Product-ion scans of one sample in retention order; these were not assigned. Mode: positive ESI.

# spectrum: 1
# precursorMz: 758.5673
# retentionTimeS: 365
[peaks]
[740.519, 88]
[740.542, 180]
[740.550, 404]
[740.569, 491]
[741.550, 88]
[758.560, 1000]
[758.568, 768]

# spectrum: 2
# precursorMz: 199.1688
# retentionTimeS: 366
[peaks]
[69.070, 103]
[98.972, 211]
[111.114, 103]
[157.098, 103]
[157.972, 103]
[158.002, 160]
[158.013, 1000]
[158.016, 423]
[158.020, 263]
[171.120, 103]
[199.166, 211]
[199.170, 423]

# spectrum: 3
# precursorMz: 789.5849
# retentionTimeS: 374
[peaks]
[771.563, 385]
[771.578, 343]
[789.578, 690]
[789.586, 1000]

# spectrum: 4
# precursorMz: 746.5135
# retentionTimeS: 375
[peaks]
[268.903, 46]
[357.255, 46]
[624.859, 46]
[662.664, 46]
[746.504, 1000]
[746.519, 428]

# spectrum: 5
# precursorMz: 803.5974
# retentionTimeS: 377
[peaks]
[184.069, 74]
[785.555, 225]
[785.570, 549]
[785.582, 1000]
[785.598, 952]
[785.610, 379]
[785.626, 122]
[803.600, 823]

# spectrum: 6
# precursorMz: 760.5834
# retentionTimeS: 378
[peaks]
[742.514, 92]
[742.560, 281]
[742.568, 281]
[742.584, 189]
[742.595, 281]
[760.579, 908]
[760.587, 1000]

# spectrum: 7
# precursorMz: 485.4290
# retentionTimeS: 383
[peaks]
[59.060, 227]
[59.065, 182]
[379.968, 44]
[485.425, 680]
[485.434, 1000]

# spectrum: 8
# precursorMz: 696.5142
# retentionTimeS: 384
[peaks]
[59.060, 64]
[696.514, 1000]

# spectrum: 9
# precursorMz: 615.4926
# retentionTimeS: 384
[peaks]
[606.945, 163]
[607.446, 163]
[615.489, 675]
[615.496, 1000]

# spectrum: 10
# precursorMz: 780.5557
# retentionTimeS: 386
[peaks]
[177.106, 41]
[695.496, 83]
[762.492, 128]
[763.511, 41]
[778.352, 41]
[780.549, 1000]
[780.557, 955]

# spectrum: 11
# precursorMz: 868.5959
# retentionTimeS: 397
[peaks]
[807.638, 69]
[810.608, 69]
[832.553, 69]
[850.563, 69]
[868.594, 1000]
[868.607, 507]

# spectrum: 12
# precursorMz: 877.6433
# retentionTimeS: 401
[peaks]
[801.581, 83]
[819.557, 129]
[819.569, 213]
[819.590, 342]
[819.598, 513]
[819.610, 342]
[819.638, 129]
[877.631, 521]
[877.644, 567]
[877.652, 1000]

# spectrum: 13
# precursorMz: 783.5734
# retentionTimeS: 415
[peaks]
[184.078, 35]
[624.504, 69]
[765.522, 69]
[765.561, 177]
[783.562, 1000]
[783.570, 464]

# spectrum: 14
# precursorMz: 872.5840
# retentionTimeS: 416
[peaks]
[810.588, 89]
[872.580, 1000]

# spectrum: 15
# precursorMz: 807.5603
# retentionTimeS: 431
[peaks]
[265.161, 37]
[725.720, 37]
[730.527, 37]
[745.824, 37]
[746.793, 37]
[755.172, 37]
[755.673, 37]
[763.921, 37]
[764.031, 37]
[807.550, 1000]
[807.558, 776]
[807.566, 724]

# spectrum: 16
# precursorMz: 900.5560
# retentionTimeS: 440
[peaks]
[623.481, 345]
[623.495, 401]
[623.502, 577]
[623.509, 520]
[883.510, 232]
[883.523, 463]
[883.535, 401]
[883.552, 401]
[883.565, 345]
[900.545, 882]
[900.558, 1000]

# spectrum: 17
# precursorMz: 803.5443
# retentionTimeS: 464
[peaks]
[803.491, 435]
[803.503, 477]
[803.519, 319]
[803.531, 400]
[803.547, 1000]
[803.555, 450]
[803.567, 569]
[803.583, 461]
[803.595, 781]
[803.603, 573]
[803.611, 781]
[803.623, 573]
[803.655, 212]
[804.043, 77]

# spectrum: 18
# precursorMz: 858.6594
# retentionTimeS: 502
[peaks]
[800.596, 729]
[800.604, 735]
[800.612, 1000]
[800.620, 475]
[800.643, 311]
[858.647, 362]
[858.655, 627]
[858.668, 362]

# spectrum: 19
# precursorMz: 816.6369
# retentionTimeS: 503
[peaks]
[757.551, 101]
[758.527, 164]
[758.547, 331]
[758.562, 537]
[758.570, 268]
[758.582, 310]
[758.589, 164]
[816.626, 1000]
[816.642, 615]

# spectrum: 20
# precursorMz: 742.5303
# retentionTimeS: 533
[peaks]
[184.076, 272]
[660.122, 88]
[683.470, 88]
[703.577, 88]
[707.521, 88]
[742.531, 1000]

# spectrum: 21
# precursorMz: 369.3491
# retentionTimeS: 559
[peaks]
[59.060, 54]
[59.065, 54]
[85.067, 54]
[95.084, 54]
[111.118, 54]
[125.137, 54]
[161.125, 54]
[175.130, 54]
[185.126, 54]
[205.201, 54]
[215.176, 54]
[219.217, 54]
[221.960, 54]
[229.196, 54]
[259.234, 54]
[268.238, 54]
[271.247, 54]
[279.226, 54]
[369.348, 1000]

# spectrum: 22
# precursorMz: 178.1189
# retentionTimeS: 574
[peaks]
[58.064, 22]
[58.073, 22]
[59.051, 22]
[63.011, 22]
[91.049, 22]
[91.058, 43]
[101.109, 22]
[119.047, 67]
[135.965, 43]
[149.021, 22]
[150.025, 22]
[159.969, 43]
[178.121, 1000]

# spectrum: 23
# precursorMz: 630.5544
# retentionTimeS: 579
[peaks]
[221.129, 42]
[221.155, 42]
[272.223, 42]
[341.288, 42]
[426.976, 42]
[466.929, 42]
[504.998, 42]
[555.328, 42]
[595.466, 42]
[613.417, 42]
[613.494, 42]
[628.603, 42]
[630.549, 1000]
[630.560, 916]

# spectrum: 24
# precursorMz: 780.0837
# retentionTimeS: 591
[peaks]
[753.606, 577]
[754.603, 911]
[754.615, 1000]
[754.627, 577]
[775.585, 748]
[775.609, 829]
[780.078, 667]
[780.085, 1000]

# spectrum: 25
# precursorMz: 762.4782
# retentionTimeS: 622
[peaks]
[762.448, 144]
[762.456, 190]
[762.468, 282]
[762.491, 287]
[762.507, 236]
[762.515, 282]
[762.526, 569]
[762.534, 810]
[762.542, 621]
[762.554, 722]
[762.569, 773]
[762.581, 621]
[762.593, 1000]
[762.604, 333]
[762.612, 629]
[762.624, 190]
[762.647, 93]
[762.698, 46]

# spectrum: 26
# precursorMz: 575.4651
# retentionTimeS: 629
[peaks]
[59.060, 103]
[59.064, 103]
[287.230, 52]
[360.365, 52]
[366.273, 52]
[388.169, 52]
[402.932, 52]
[449.150, 52]
[457.232, 52]
[490.312, 52]
[506.343, 52]
[516.426, 52]
[570.773, 52]
[573.697, 52]
[575.461, 1000]

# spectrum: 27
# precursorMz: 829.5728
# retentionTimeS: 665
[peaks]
[771.596, 289]
[771.615, 237]
[771.639, 237]
[787.612, 157]
[829.565, 670]
[829.577, 649]
[829.585, 1000]

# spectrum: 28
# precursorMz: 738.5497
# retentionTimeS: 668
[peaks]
[175.145, 75]
[361.280, 149]
[369.352, 231]
[378.282, 149]
[428.950, 75]
[484.271, 75]
[549.487, 75]
[738.549, 1000]
[738.560, 851]

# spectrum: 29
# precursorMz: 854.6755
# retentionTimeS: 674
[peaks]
[786.562, 230]
[787.584, 378]
[787.604, 452]
[787.616, 378]
[787.628, 526]
[796.599, 607]
[796.607, 829]
[796.627, 911]
[854.673, 1000]
[854.681, 829]

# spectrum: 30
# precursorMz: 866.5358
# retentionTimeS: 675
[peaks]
[808.595, 121]
[808.643, 121]
[866.527, 753]
[866.540, 1000]

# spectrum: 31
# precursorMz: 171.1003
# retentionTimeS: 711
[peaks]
[55.062, 89]
[72.043, 179]
[72.054, 179]
[83.085, 179]
[89.069, 179]
[89.076, 366]
[89.083, 179]
[92.050, 179]
[128.952, 179]
[171.098, 1000]

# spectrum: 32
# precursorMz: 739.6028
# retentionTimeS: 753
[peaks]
[369.343, 243]
[369.348, 163]
[370.351, 327]
[370.356, 327]
[670.542, 80]
[670.560, 124]
[677.887, 80]
[739.597, 785]
[739.612, 1000]

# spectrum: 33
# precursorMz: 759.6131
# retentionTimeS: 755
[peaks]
[184.070, 87]
[759.604, 693]
[759.619, 1000]

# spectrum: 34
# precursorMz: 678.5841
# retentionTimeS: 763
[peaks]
[59.062, 144]
[301.146, 35]
[338.280, 35]
[366.316, 35]
[470.897, 35]
[510.922, 35]
[514.867, 35]
[537.530, 35]
[558.749, 35]
[678.578, 838]
[678.586, 1000]

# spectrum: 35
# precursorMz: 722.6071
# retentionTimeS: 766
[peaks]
[301.208, 149]
[319.235, 149]
[369.337, 245]
[369.346, 394]
[369.351, 442]
[369.356, 591]
[369.362, 394]
[669.547, 293]
[687.588, 197]
[722.604, 1000]

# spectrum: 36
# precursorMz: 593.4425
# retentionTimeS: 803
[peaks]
[59.062, 52]
[584.915, 103]
[593.441, 1000]
[593.451, 789]

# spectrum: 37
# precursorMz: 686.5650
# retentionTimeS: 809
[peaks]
[317.209, 109]
[369.346, 109]
[370.354, 109]
[669.530, 109]
[686.563, 1000]
[686.574, 500]

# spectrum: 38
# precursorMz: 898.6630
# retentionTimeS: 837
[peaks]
[898.363, 57]
[898.494, 75]
[898.562, 57]
[898.608, 152]
[898.617, 327]
[898.625, 371]
[898.647, 518]
[898.655, 497]
[898.668, 1000]
[898.676, 560]
[898.685, 542]
[898.693, 382]
[898.706, 360]
[898.719, 299]
[898.727, 97]
[898.744, 75]
[899.104, 37]
[899.151, 37]

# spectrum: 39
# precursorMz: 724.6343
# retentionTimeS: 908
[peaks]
[59.066, 195]
[724.627, 641]
[724.638, 1000]

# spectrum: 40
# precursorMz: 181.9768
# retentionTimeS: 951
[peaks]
[99.095, 70]
[121.958, 108]
[139.968, 357]
[163.962, 213]
[163.968, 357]
[163.971, 248]
[181.977, 1000]

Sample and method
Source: Homo sapiens
Study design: Plasma lipidomics of women with cervical intraepithelial neoplasia grades 1 and 2/3, cervical cancer, and healthy controls. The study asks how plasma lipids change along progression from normal to precancer to cancer.
Preparation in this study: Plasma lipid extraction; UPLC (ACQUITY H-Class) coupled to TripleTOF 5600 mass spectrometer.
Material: plasma
Project: Comparable plasma lipid changes in patients with high-grade cervical intraepithelial neoplasia and patients with cervical cancer
MassIVE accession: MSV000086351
